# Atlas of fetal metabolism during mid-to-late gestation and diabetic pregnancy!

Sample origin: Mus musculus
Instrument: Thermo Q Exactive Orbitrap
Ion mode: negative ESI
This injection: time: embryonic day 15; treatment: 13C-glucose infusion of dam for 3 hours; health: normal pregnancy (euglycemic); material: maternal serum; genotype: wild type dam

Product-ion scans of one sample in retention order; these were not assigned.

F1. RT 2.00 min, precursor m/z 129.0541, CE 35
58.9922 (28), 62.0606 (12), 68.9941 (39), 76.0777 (14), 102.9995 (14), 105.9285 (12), 129.0539 (100)

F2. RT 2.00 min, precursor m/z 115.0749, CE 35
50.4971 (2), 58.5903 (2), 60.4617 (2), 71.0122 (5), 87.3618 (2), 95.2987 (2), 105.5068 (2), 115.0749 (100)

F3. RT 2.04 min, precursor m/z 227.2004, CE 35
209.1649 (1), 227.2005 (100)

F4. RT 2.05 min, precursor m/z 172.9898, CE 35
79.9557 (14), 93.0330 (100), 94.0362 (3), 172.9898 (61)

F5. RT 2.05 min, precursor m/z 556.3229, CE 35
78.9574 (36), 96.9679 (6), 110.9837 (3), 111.9551 (5), 124.9992 (23), 152.9942 (70), 163.0148 (4), 179.0097 (4), 180.0177 (11), 255.2317 (100), 409.2342 (7), 435.2502 (3), 464.2763 (3)

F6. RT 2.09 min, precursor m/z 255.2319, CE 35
255.1348 (1), 255.1739 (1), 255.2316 (100), 255.3428 (1)

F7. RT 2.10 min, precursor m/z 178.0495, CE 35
78.9574 (37), 135.0630 (9), 148.9993 (100)

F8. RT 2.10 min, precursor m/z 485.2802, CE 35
53.9185 (1), 53.9215 (5), 469.2471 (1), 485.2802 (100)

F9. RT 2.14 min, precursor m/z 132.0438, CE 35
68.0099 (50), 68.9942 (49), 73.0278 (100), 76.9960 (53), 78.9574 (95), 100.0238 (51), 112.9848 (55), 115.9191 (70)

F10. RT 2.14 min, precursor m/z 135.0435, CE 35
91.0537 (58), 92.0575 (2), 107.0483 (3), 108.0202 (5), 135.0435 (100)

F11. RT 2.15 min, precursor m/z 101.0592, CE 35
56.9943 (10), 60.9916 (5), 73.0278 (1), 101.0592 (100)

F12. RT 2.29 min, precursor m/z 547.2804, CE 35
53.9213 (5), 485.2803 (100)

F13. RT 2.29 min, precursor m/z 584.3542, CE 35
78.9574 (38), 96.9679 (5), 111.9551 (4), 124.9992 (24), 136.9990 (3), 152.9943 (66), 163.0148 (4), 171.0048 (3), 179.0101 (4), 180.0180 (9), 283.2631 (100), 437.2653 (6), 463.2820 (3), 492.3070 (3)

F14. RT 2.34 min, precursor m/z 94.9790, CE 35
76.9684 (100), 94.9790 (74)

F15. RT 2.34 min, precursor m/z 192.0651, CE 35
74.0232 (100)

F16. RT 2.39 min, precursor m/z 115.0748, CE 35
58.0284 (1), 68.9939 (1), 71.0122 (11), 71.0486 (2), 87.0440 (1), 87.8892 (1), 115.0748 (100)

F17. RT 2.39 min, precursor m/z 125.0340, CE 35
53.9767 (3), 57.8891 (3), 65.9699 (3), 81.0329 (8), 83.9896 (5), 101.0518 (3), 125.0340 (100)

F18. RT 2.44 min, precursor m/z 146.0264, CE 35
61.9182 (30), 68.9940 (38), 85.0279 (40), 87.0073 (43), 87.0433 (40), 103.0534 (33), 119.0484 (72), 120.0439 (100), 135.1546 (28)

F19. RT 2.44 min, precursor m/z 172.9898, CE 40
79.9557 (13), 93.0329 (100), 94.0363 (4), 172.9897 (34)

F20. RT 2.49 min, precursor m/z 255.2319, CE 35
255.1099 (1), 255.1387 (1), 255.1749 (1), 255.2316 (100), 255.2755 (1)

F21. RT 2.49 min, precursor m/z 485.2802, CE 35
53.9184 (1), 53.9213 (5), 485.2803 (100)

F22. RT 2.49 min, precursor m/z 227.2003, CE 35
209.1647 (1), 227.2005 (100)

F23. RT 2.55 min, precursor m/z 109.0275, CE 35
51.8593 (56), 68.5023 (64), 69.0328 (100), 69.2672 (60), 76.6107 (63), 78.3678 (75), 79.4803 (55), 83.8916 (57), 102.2476 (71)

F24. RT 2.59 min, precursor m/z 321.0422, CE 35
50.9616 (17), 58.0282 (17), 61.9867 (23), 71.9206 (17), 78.9573 (41), 79.9556 (43), 80.9634 (27), 96.9678 (35), 121.0278 (47), 122.0317 (29), 135.0439 (22), 147.1575 (19), 162.1154 (17), 242.0892 (100)

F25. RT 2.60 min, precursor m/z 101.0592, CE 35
56.9943 (19), 60.9916 (10), 73.0280 (1), 98.8710 (1), 101.0591 (100)

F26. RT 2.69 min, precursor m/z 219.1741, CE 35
219.0855 (1), 219.1394 (1), 219.1742 (100), 219.2191 (1), 219.2506 (1)

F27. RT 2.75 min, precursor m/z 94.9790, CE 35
76.9684 (100), 94.9790 (66)

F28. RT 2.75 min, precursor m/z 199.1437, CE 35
57.9742 (6), 58.9923 (20), 68.9942 (30), 114.0366 (3), 119.0487 (46), 120.0520 (5), 128.9952 (100), 129.9988 (3), 141.0234 (6), 146.9858 (13), 156.0476 (5), 181.1331 (95), 182.1365 (3)

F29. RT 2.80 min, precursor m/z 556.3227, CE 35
78.9574 (36), 96.9679 (8), 110.9837 (3), 111.9551 (5), 124.9992 (24), 151.0150 (3), 152.9943 (68), 163.0148 (4), 179.0098 (4), 180.0175 (10), 255.2317 (100), 409.2336 (7), 435.2500 (4)

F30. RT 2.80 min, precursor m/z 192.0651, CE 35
74.0232 (100)

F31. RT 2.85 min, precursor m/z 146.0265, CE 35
59.0124 (78), 75.0073 (52), 85.0280 (65), 87.0074 (100), 120.0444 (85)

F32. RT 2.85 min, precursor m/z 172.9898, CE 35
79.9558 (14), 93.0330 (100), 94.0362 (4), 154.9459 (5), 172.9898 (62)

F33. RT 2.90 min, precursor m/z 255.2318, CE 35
255.0869 (1), 255.1254 (1), 255.2316 (100), 255.3203 (1)

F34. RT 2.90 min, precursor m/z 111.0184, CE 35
68.9942 (100), 69.0330 (5)

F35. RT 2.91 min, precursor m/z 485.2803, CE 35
53.9184 (1), 53.9214 (5), 469.2492 (1), 485.2805 (100)

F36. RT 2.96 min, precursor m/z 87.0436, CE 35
87.0223 (2), 87.0435 (100), 87.0675 (1)

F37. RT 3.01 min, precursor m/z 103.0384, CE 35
57.0331 (56), 59.0123 (5), 59.0235 (2), 60.0076 (6), 85.0278 (3), 101.0227 (3), 103.0384 (100)

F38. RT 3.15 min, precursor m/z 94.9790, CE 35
76.9684 (100), 94.9790 (60)

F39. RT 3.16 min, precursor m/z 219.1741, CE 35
88.0390 (1), 147.0840 (1), 219.1742 (100)

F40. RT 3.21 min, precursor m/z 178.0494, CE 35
60.9916 (7), 78.9575 (5), 106.0410 (3), 107.0485 (9), 108.0200 (4), 134.0594 (100), 135.0629 (6), 148.9991 (8), 178.0494 (37)

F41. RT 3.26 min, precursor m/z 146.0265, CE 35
59.0124 (100), 71.0448 (45), 87.0071 (58), 106.0724 (38)

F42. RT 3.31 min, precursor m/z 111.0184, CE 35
65.8900 (1), 66.0755 (1), 67.0175 (1), 111.0184 (100)

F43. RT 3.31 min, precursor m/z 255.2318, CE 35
255.0868 (1), 255.1272 (1), 255.2315 (100), 255.2891 (1)

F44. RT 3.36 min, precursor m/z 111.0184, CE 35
56.8276 (4), 65.3298 (4), 68.9942 (100), 69.0328 (11), 79.3786 (4), 85.0276 (7), 87.6684 (4)

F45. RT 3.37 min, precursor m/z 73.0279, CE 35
73.0279 (100)

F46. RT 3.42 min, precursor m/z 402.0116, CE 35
79.9557 (22), 80.9635 (26), 132.0435 (5), 212.0010 (100)

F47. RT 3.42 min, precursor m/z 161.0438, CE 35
51.9279 (16), 63.0301 (18), 72.0078 (28), 79.9562 (19), 87.0345 (20), 96.9646 (42), 119.0488 (100), 147.0435 (55)

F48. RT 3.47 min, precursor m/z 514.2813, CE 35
64.9030 (7), 80.9636 (9), 154.0836 (8), 212.0013 (27), 252.7177 (9), 332.0348 (10), 354.1724 (10), 412.9886 (9), 514.2823 (100)

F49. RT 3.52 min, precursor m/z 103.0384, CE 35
57.0331 (48), 59.0123 (43), 60.0075 (10), 85.0278 (2), 101.0230 (2), 103.0384 (100)

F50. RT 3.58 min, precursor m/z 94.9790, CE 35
76.9684 (100), 94.9790 (55)

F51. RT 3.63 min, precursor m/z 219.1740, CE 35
88.0388 (1), 139.0381 (1), 219.1741 (100)

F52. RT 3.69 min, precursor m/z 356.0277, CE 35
79.9556 (4), 166.0163 (100)

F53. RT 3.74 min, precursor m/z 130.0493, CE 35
58.0284 (14), 74.0231 (4), 85.0641 (5), 88.0388 (100), 89.0420 (5), 130.0494 (12)

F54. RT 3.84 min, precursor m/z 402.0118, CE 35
79.9557 (22), 80.9636 (26), 132.0440 (4), 212.0010 (100)

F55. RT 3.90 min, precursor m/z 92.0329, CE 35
74.0223 (3), 90.0173 (2), 92.0329 (100)

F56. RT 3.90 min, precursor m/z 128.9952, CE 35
57.0330 (6), 58.0283 (15), 58.9923 (73), 67.0174 (13), 68.9942 (65), 85.0279 (26), 85.0645 (4), 88.0388 (63), 101.0226 (6), 111.0441 (3), 128.9952 (100)

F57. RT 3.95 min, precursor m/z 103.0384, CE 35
59.0123 (100), 103.0384 (26)

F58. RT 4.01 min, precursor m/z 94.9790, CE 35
76.9684 (100), 94.9790 (53)

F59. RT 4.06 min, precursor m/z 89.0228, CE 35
71.0122 (4), 87.0072 (3), 89.0228 (100)

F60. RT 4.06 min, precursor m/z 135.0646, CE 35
55.0175 (4), 69.0331 (9), 71.0123 (9), 85.0279 (16), 87.0436 (100), 88.0470 (3), 92.0238 (19), 109.9405 (6), 135.0646 (14)

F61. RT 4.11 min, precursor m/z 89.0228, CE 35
56.0342 (3), 58.0045 (11), 59.0124 (100), 71.0125 (9), 72.9917 (18), 73.0190 (27), 74.0224 (13), 74.9893 (26), 89.0229 (9)

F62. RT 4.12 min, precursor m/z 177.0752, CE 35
69.9612 (4), 78.9576 (6), 79.9557 (7), 89.0228 (100), 107.0486 (6), 148.9993 (27), 161.0444 (5)

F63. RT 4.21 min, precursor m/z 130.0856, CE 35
58.0282 (1), 88.0387 (3), 113.0590 (1), 130.0857 (100)

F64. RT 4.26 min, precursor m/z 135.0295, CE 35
65.0130 (1), 69.0330 (2), 71.0123 (2), 85.0279 (4), 87.0435 (25), 92.0238 (45), 109.9404 (1), 135.0295 (100)

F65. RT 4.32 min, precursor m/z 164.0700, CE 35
72.0075 (32), 119.0485 (3), 121.0278 (12), 147.0435 (100), 148.0468 (5), 164.0700 (57)

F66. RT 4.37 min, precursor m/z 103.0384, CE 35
59.0123 (100), 59.0236 (29), 60.0075 (3), 73.0279 (78), 103.0384 (40)

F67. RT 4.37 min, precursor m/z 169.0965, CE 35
71.0122 (7), 81.9516 (4), 90.0330 (2), 94.9792 (3), 125.0957 (5), 126.0907 (2), 130.0858 (20), 142.1218 (6), 151.9984 (2), 152.1051 (2), 169.0966 (100)

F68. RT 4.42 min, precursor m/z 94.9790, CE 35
76.9684 (100), 94.9790 (51)

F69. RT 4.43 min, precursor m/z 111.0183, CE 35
57.0328 (12), 68.9942 (100), 69.0330 (21), 85.0279 (51), 94.9151 (13)

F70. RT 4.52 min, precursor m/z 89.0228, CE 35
55.0470 (1), 66.0804 (1), 71.0123 (3), 75.0781 (1), 87.0071 (3), 89.0228 (100)

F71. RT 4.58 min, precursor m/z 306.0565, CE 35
61.9868 (100)

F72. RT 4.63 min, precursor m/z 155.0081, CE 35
111.0184 (100), 112.0218 (14)

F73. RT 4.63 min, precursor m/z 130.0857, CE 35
130.0470 (1), 130.0856 (100), 130.1062 (1), 130.1197 (1), 130.1300 (1)

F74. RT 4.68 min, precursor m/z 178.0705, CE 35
60.9916 (100), 61.9868 (7), 116.0702 (6)

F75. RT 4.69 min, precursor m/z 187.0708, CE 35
58.0283 (34), 84.0436 (3), 101.0704 (12), 115.0192 (30), 125.0704 (100), 126.0736 (4), 127.0496 (78), 128.0337 (12), 128.0532 (5), 143.0808 (9), 145.0602 (83), 146.0632 (4), 169.0603 (16), 187.0706 (28)

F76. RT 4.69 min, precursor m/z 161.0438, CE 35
61.9868 (8), 72.0076 (30), 73.0279 (5), 96.9645 (5), 101.0228 (6), 147.0436 (100)

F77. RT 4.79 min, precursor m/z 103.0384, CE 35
57.0331 (9), 59.0123 (100), 59.0236 (98), 60.0075 (4), 73.0279 (65), 85.0276 (3), 103.0384 (35)

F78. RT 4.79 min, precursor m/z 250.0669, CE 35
61.9868 (100), 92.0492 (5), 125.0704 (11), 127.0496 (11), 145.0603 (12), 166.0527 (22), 169.0603 (8), 187.0709 (26)

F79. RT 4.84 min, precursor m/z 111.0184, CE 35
60.0204 (3), 67.0286 (3), 83.0484 (3), 93.0220 (3), 94.9819 (3), 111.0184 (100)

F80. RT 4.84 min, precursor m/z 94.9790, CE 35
76.9684 (100), 94.9790 (50)

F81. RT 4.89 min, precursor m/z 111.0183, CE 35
50.9415 (7), 67.0843 (7), 68.9942 (100), 85.0280 (16)

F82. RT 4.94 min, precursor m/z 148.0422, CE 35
59.0122 (14), 70.0492 (11), 75.0072 (100), 86.0420 (15), 89.0226 (15), 100.0387 (22), 111.9232 (13), 131.0340 (25), 146.0533 (11)

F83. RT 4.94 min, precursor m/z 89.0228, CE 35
71.0122 (3), 87.0072 (3), 89.0228 (100)

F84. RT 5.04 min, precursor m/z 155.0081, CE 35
111.0184 (100), 112.0218 (14)

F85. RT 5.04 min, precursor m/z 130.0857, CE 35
130.0404 (1), 130.0506 (1), 130.0656 (1), 130.0857 (100), 130.1256 (2)

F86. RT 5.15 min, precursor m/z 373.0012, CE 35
62.9626 (20), 80.9731 (4), 199.0362 (100)

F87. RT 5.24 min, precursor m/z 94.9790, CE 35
76.9684 (100), 94.9790 (48)

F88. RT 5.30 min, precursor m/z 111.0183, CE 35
54.8089 (10), 83.0122 (44), 88.3193 (13), 111.0184 (100)

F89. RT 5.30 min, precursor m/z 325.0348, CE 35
124.9898 (100)

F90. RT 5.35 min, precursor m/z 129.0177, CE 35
55.0175 (3), 57.0331 (43), 58.9923 (29), 67.0174 (100), 68.0207 (4), 68.9941 (27), 83.0122 (5), 85.0279 (22), 129.0174 (15)

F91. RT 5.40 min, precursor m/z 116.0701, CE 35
60.9916 (1), 72.9681 (1), 73.0278 (1), 116.0701 (100)
